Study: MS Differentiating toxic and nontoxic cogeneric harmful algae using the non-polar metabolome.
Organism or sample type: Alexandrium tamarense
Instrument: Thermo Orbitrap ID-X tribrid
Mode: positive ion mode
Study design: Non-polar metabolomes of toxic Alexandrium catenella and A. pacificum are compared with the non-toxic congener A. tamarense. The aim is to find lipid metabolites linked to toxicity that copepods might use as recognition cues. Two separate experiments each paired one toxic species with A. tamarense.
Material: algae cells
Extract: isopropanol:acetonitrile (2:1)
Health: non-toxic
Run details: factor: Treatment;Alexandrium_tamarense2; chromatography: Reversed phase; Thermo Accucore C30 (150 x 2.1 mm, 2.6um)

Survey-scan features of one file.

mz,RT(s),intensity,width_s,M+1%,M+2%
318.227,52,1.5e6,4,22,-
430.243,52,1.2e6,8,-,-
414.249,52,1.2e6,8,-,-
645.413,52,9.2e5,3,36,32
348.238,52,8.7e5,5,-,-
334.222,52,7.9e5,5,-,-
344.243,53,2.2e6,8,19,-
416.264,53,2.1e6,9,27,-
446.275,53,2.1e6,7,22,-
299.185,53,7.8e5,6,-,-
213.149,53,7.1e5,4,-,-
267.159,53,1.3e6,6,-,-
332.243,53,7.0e5,9,-,-
314.233,54,2.7e6,4,19,-
269.175,54,1.4e6,4,17,-
370.259,54,1.0e6,10,27,-
488.285,54,9.7e5,11,-,-
237.149,54,9.3e5,7,-,-
251.164,54,6.8e5,6,-,-
388.269,55,2.5e6,10,23,-
388.233,55,2.5e6,7,-,-
386.254,55,2.0e6,10,19,-
474.306,55,1.2e6,12,25,-
312.217,55,8.8e5,4,-,-
330.227,55,4.0e6,4,19,-
460.290,55,2.3e6,9,24,-
432.259,55,2.0e6,9,26,-
418.280,55,2.0e6,9,26,-
358.259,55,1.4e6,14,24,-
402.285,55,1.4e6,13,30,-
518.332,55,9.3e5,6,35,-
490.301,55,9.2e5,13,29,-
514.301,55,7.4e5,8,23,-
285.170,55,6.8e5,8,-,-
209.154,55,6.7e5,4,-,-
346.259,55,6.6e5,10,-,-
500.285,55,6.3e5,10,25,-
532.312,55,6.2e5,12,-,-
432.295,56,2.0e6,6,25,-
372.274,56,1.8e6,10,24,-
316.248,56,2.7e6,4,19,-
271.190,56,9.1e5,3,-,-
400.269,57,1.4e6,12,26,-
516.317,57,8.4e5,12,30,-
448.290,57,7.9e5,10,-,-
550.395,57,7.8e5,3,27,-
360.274,57,6.4e5,8,-,-
576.338,57,4.5e6,3,28,-
548.307,57,2.5e6,3,29,-
430.280,57,1.8e6,12,31,-
458.275,57,1.3e6,11,-,-
428.301,57,1.3e6,9,-,-
414.285,57,1.3e6,13,21,-
486.306,57,1.1e6,10,25,-
472.290,57,1.0e6,12,-,-
442.280,57,9.8e5,12,-,-
502.301,57,9.5e5,13,31,-
283.190,57,8.1e5,7,20,-
456.296,57,7.4e5,12,-,-
544.348,57,6.9e5,13,29,-
398.290,57,6.8e5,14,22,-
398.254,57,6.6e5,13,-,-
470.311,57,6.3e5,15,-,-
346.222,58,3.5e6,4,15,-
328.248,58,1.8e6,6,16,-
374.254,58,4.6e6,4,19,-
553.262,58,1.0e6,4,40,-
619.479,58,7.6e5,3,37,-
390.285,58,7.3e5,8,-,-
546.327,58,6.2e5,12,-,-
573.411,59,3.8e6,3,31,-
685.444,59,3.1e6,3,42,36
588.374,59,2.5e6,4,38,-
649.467,59,1.9e6,7,40,-
416.301,59,1.5e6,7,33,-
667.434,59,1.2e6,3,42,36
631.457,59,1.2e6,3,48,-
286.238,59,1.1e6,4,27,-
458.311,59,1.0e6,10,-,-
502.337,59,1.0e6,9,26,-
666.494,59,9.7e5,3,33,-
430.316,59,9.3e5,25,-,-
241.180,59,8.9e5,3,-,-
500.322,59,8.1e5,13,-,-
530.332,59,8.0e5,10,-,-
504.317,59,7.2e5,13,36,-
514.337,59,6.4e5,14,29,-
550.335,59,2.5e6,3,35,-
223.169,59,9.3e5,4,-,-
694.525,59,8.2e5,3,34,-
510.342,59,7.9e5,3,37,-
325.201,59,6.8e5,12,-,-
297.206,61,9.6e5,6,-,-
343.188,61,6.9e5,3,-,-
386.290,61,2.4e6,7,24,-
444.296,61,1.8e6,14,24,-
412.306,61,6.7e5,10,-,-
342.264,62,2.1e6,7,18,-
341.232,62,8.0e5,3,-,-
486.343,62,7.9e5,22,32,-
442.316,62,6.8e5,23,32,-
420.296,62,6.6e5,3,18,-
177.055,63,1.5e6,4,10,-
671.449,63,8.6e5,7,-,-
255.196,63,9.1e5,4,14,-
300.253,64,1.4e6,4,17,-
237.185,64,8.7e5,5,17,-
393.286,64,3.1e6,4,22,-
383.243,64,2.2e6,4,20,-
463.364,65,5.2e6,3,25,-
421.317,65,2.9e6,4,23,-
351.217,65,2.6e6,4,24,-
488.358,65,2.3e6,4,26,-
376.259,65,2.0e6,3,19,-
423.235,65,1.6e6,3,20,-
502.374,65,1.6e6,3,28,-
401.253,65,1.0e6,3,28,-
340.212,65,7.2e5,3,-,-
402.321,65,6.7e5,15,27,-
608.328,65,6.6e5,3,31,-
269.295,66,1.4e6,3,23,-
488.322,66,1.2e6,16,24,-
356.280,66,1.0e6,16,18,-
472.327,66,9.7e5,18,38,-
690.463,66,9.6e5,4,43,-
225.196,66,9.4e5,3,-,-
646.437,66,1.8e6,4,28,-
330.264,66,1.1e6,4,17,-
444.332,66,7.3e5,24,38,-
558.385,67,3.8e6,3,26,-
602.411,67,2.4e6,3,37,-
514.359,67,4.4e6,4,26,4
470.332,67,4.2e6,4,24,-
426.306,68,3.1e6,3,23,-
382.280,68,2.1e6,3,19,-
410.311,68,1.2e6,3,31,-
454.337,68,8.2e5,3,26,-
516.332,68,1.0e6,3,41,-
702.494,68,8.4e5,3,38,-
366.285,68,6.9e5,3,19,-
502.316,69,2.9e6,3,27,4
503.312,69,9.0e5,4,-,-
437.193,69,8.8e5,4,36,-
459.249,69,7.6e5,3,-,-
470.348,69,6.8e5,12,31,-
358.295,69,3.3e6,4,23,-
344.280,69,1.0e6,9,21,-
313.237,69,9.4e5,4,20,-
384.274,71,1.7e6,4,24,-
503.227,71,8.1e5,3,28,108
244.264,71,7.1e5,4,-,-
387.193,71,1.9e6,3,21,-
488.314,71,6.9e5,3,17,-
432.251,72,2.8e6,3,22,-
314.269,72,1.6e6,3,19,-
384.311,72,8.4e5,6,31,-
269.211,72,8.1e5,4,-,-
474.298,72,6.5e5,3,23,-
339.217,72,6.3e5,5,-,-
332.316,72,6.8e5,3,-,-
690.370,74,3.5e6,3,40,9
337.237,74,1.9e6,8,25,-
277.180,74,1.8e6,7,19,-
295.190,74,1.2e6,4,22,-
958.552,74,9.1e5,8,58,24
370.295,75,1.5e6,7,24,-
785.481,75,7.7e5,4,54,-
1143.640,76,1.9e6,6,57,23
458.348,76,7.6e5,15,25,-
1121.659,77,2.9e6,4,65,21
1138.685,77,1.1e6,4,74,23
400.306,78,5.1e6,4,20,2
309.206,78,5.0e6,3,20,1
414.321,78,4.2e6,4,22,-
281.175,78,3.6e6,4,17,-
313.201,78,2.5e6,3,21,-
267.159,78,1.2e6,4,16,-
344.243,78,9.3e5,4,26,-
295.227,78,6.3e5,5,22,-
349.199,78,2.1e6,4,26,-
249.149,78,1.9e6,4,18,-
327.217,78,1.2e6,4,20,-
371.254,78,7.0e5,4,21,-
428.337,79,2.1e6,7,26,4
351.253,79,6.7e5,4,21,-
697.341,79,2.3e6,3,34,9
304.285,79,1.1e6,8,20,-
720.417,79,9.6e5,3,49,-
304.300,80,2.5e6,3,19,-
958.552,80,1.7e6,4,47,18
510.343,80,1.4e6,3,28,-
328.285,80,7.9e5,7,28,-
474.343,82,2.2e6,4,23,-
516.389,82,8.1e5,4,28,-
342.300,83,2.1e6,3,22,-
297.242,83,1.2e6,4,20,-
384.347,83,1.0e6,4,30,-
444.368,84,6.6e5,8,28,-
492.353,84,2.4e6,4,24,-
297.326,84,1.3e6,3,-,-
533.272,86,3.2e6,3,36,6
349.237,86,2.1e6,3,21,-
556.348,86,1.7e6,3,35,9
372.311,86,1.5e6,6,20,-
401.269,86,8.9e5,8,31,-
536.358,86,7.0e5,4,-,-
257.190,86,6.8e5,3,-,-
462.321,87,3.0e6,3,26,-
399.253,87,1.7e6,4,28,-
293.211,87,1.6e6,3,19,-
439.245,87,1.5e6,3,24,-
356.280,87,1.1e6,3,24,-
311.222,87,9.0e5,3,24,-
692.416,87,8.7e5,5,53,16
441.261,87,7.0e5,12,30,-
417.264,87,6.3e5,3,28,-
718.495,87,6.2e5,3,32,-
674.468,87,1.1e6,3,41,-
358.295,87,1.1e6,8,21,-
630.442,88,2.0e6,3,31,-
542.390,88,3.5e6,3,26,-
586.416,88,2.7e6,3,27,-
498.364,89,2.6e6,3,28,-
454.337,89,1.6e6,3,23,-
410.311,89,1.5e6,3,-,-
438.342,89,1.0e6,3,29,-
718.401,90,3.5e6,4,41,10
506.369,90,1.9e6,3,23,-
384.274,90,1.0e6,3,-,-
394.316,90,8.3e5,3,17,-
472.363,90,6.7e5,18,-,-
332.331,91,7.6e5,3,-,-
536.358,92,5.4e6,3,30,5
398.326,92,4.5e6,4,26,2
335.258,92,2.9e6,3,21,-
502.337,92,1.9e6,3,28,-
342.300,92,1.4e6,4,18,-
474.306,92,1.2e6,3,28,-
440.373,92,7.5e5,4,27,-
355.284,92,7.0e5,2,-,-
535.288,93,3.2e6,3,27,4
351.253,93,3.0e6,3,21,-
558.364,93,1.7e6,3,36,-
513.306,93,7.3e5,3,27,-
400.342,93,3.0e6,4,28,-
354.277,93,2.3e6,3,39,10
303.195,93,2.0e6,3,20,-
368.292,93,1.5e6,3,22,-
512.358,93,1.4e6,3,42,-
386.326,93,9.9e5,5,25,-
312.230,93,9.7e5,3,11,-
267.172,94,5.2e6,3,15,-
348.253,94,1.6e6,3,21,-
646.326,94,8.1e5,4,33,-
484.324,94,6.8e5,3,23,-
384.274,95,4.0e6,4,22,-
400.306,95,2.1e6,4,24,-
307.190,95,1.6e6,3,19,-
426.321,95,1.3e6,3,30,-
440.337,95,9.7e5,3,15,-
929.680,95,6.7e5,3,63,22
275.164,95,6.4e5,3,-,-
454.389,95,6.5e5,4,20,-
332.331,96,2.6e6,3,28,-
456.368,96,9.0e5,7,28,-
692.416,96,6.7e5,3,-,-
454.353,96,1.0e6,4,22,-
412.306,97,2.4e6,3,21,-
249.185,98,3.8e6,3,18,-
385.270,98,3.0e6,3,-,-
414.321,98,2.8e6,3,25,-
231.174,98,1.4e6,3,15,-
429.332,98,7.0e5,4,20,-
703.439,99,3.0e6,3,42,10
295.190,99,2.9e6,3,18,-
761.458,99,8.7e5,3,26,-
372.274,99,8.0e5,3,-,-
356.316,99,6.7e5,6,18,-
444.308,99,5.5e6,3,20,-
472.340,99,6.4e5,2,-,-
421.233,100,1.1e6,4,18,-
476.358,101,3.3e6,3,29,-
279.159,101,2.5e6,3,19,-
205.086,101,9.2e5,3,17,-
748.542,101,7.9e5,4,44,-
301.141,101,7.0e5,3,-,-
704.516,101,1.8e6,3,37,-
305.211,101,1.5e6,4,20,-
660.489,102,3.4e6,3,31,7
353.269,103,9.1e5,5,26,-
332.331,103,5.7e6,3,25,-
1123.740,103,2.4e6,2,66,-
1146.726,103,8.7e5,2,-,-
556.348,104,4.6e6,3,35,-
533.366,104,1.0e6,3,30,-
377.269,104,7.2e5,2,-,-
423.332,104,4.3e6,3,19,-
512.416,104,3.3e6,3,28,-
354.264,104,2.3e6,3,24,-
489.340,104,1.7e6,3,31,-
556.442,104,8.3e5,3,29,-
467.358,104,8.2e5,3,-,-
173.448,104,7.6e5,4,-,-
561.304,104,6.3e5,4,53,-
445.313,105,5.2e6,3,28,-
466.410,105,2.1e6,4,38,-
495.333,105,7.8e5,3,-,-
480.426,105,6.7e5,4,44,-
422.384,105,4.0e6,3,28,-
349.237,105,6.8e5,5,-,-
520.384,106,1.7e6,3,19,-
436.400,106,1.1e6,3,39,-
151.097,106,1.1e6,3,-,-
313.235,106,2.9e6,3,15,-
321.242,107,1.0e6,4,26,-
664.384,107,1.0e6,12,43,-
339.253,107,9.6e5,3,18,-
378.358,107,9.5e5,4,26,-
384.311,107,8.9e5,3,28,-
692.416,108,1.6e6,8,46,13
426.358,108,6.8e5,12,26,-
412.306,108,6.2e5,5,-,-
476.358,108,1.9e6,4,32,-
339.289,108,1.2e6,4,22,-
386.326,108,8.3e5,8,35,-
482.332,108,7.5e5,3,29,-
439.245,108,7.2e5,4,26,-
462.321,108,6.9e5,3,35,-
384.347,109,1.5e6,4,26,-
426.394,109,1.1e6,3,31,-
834.579,109,9.5e5,3,53,-
440.410,109,7.8e5,3,24,-
544.363,109,2.3e6,3,38,-
790.552,109,2.2e6,3,42,8
746.526,110,4.2e6,3,39,9
291.232,110,1.4e6,4,20,-
414.358,110,1.2e6,4,29,-
376.285,110,6.3e5,3,-,-
448.290,111,3.2e6,3,26,-
564.390,111,1.5e6,4,32,-
425.215,111,8.6e5,3,-,-
403.233,111,2.5e6,3,19,-
574.326,111,9.6e5,4,25,-
331.227,111,7.4e5,6,21,-
669.340,111,7.4e5,9,42,-
679.276,111,6.4e5,3,-,-
731.467,112,2.9e6,3,39,12
373.235,112,2.8e6,3,17,-
726.511,112,1.3e6,3,48,-
753.449,112,1.2e6,3,46,-
744.522,112,1.0e6,3,53,-
619.403,112,9.8e5,3,29,-
395.277,112,9.1e5,4,20,-
730.470,112,7.9e5,3,-,-
754.543,112,6.8e5,3,49,-
531.350,112,3.2e6,3,23,-
575.376,112,2.3e6,3,23,-
351.253,112,2.0e6,4,22,-
749.477,112,1.5e6,3,40,17
554.426,112,1.3e6,3,32,-
810.557,112,8.7e5,3,47,-
598.453,112,7.9e5,3,40,-
772.553,112,7.6e5,3,53,-
275.201,113,2.3e6,3,19,-
766.531,113,1.3e6,4,51,-
219.174,113,1.0e6,3,-,-
370.332,113,8.0e5,4,23,-
325.274,113,7.6e5,3,34,-
352.285,114,4.0e6,4,22,-
443.298,114,3.1e6,3,27,-
487.324,114,2.9e6,3,24,-
512.356,114,2.3e6,3,25,-
722.505,114,1.9e6,3,38,-
510.400,114,1.8e6,3,23,-
329.209,114,1.0e6,3,31,-
394.331,114,6.4e5,4,23,-
394.316,114,3.9e6,3,29,-
641.188,114,3.1e6,3,39,14
466.374,114,2.9e6,3,26,-
534.400,114,2.7e6,3,20,-
678.479,114,2.0e6,4,47,12
227.201,114,1.5e6,3,14,-
712.442,114,9.8e5,6,58,10
582.364,114,6.4e5,4,42,-
422.348,115,2.8e6,3,24,-
399.272,115,2.7e6,3,21,-
634.452,115,2.4e6,4,37,-
377.290,115,2.0e6,3,22,-
297.242,115,1.8e6,3,18,-
319.224,115,1.2e6,3,-,-
825.557,115,9.8e5,5,38,-
339.289,115,9.4e5,3,18,-
378.321,115,9.0e5,3,-,-
355.284,115,6.4e5,6,16,-
279.232,115,1.3e6,3,19,-
342.300,115,9.9e5,3,-,-
590.426,116,2.1e6,4,30,5
607.183,116,4.4e6,4,37,16
546.400,116,2.0e6,3,28,5
685.251,116,2.0e6,4,42,15
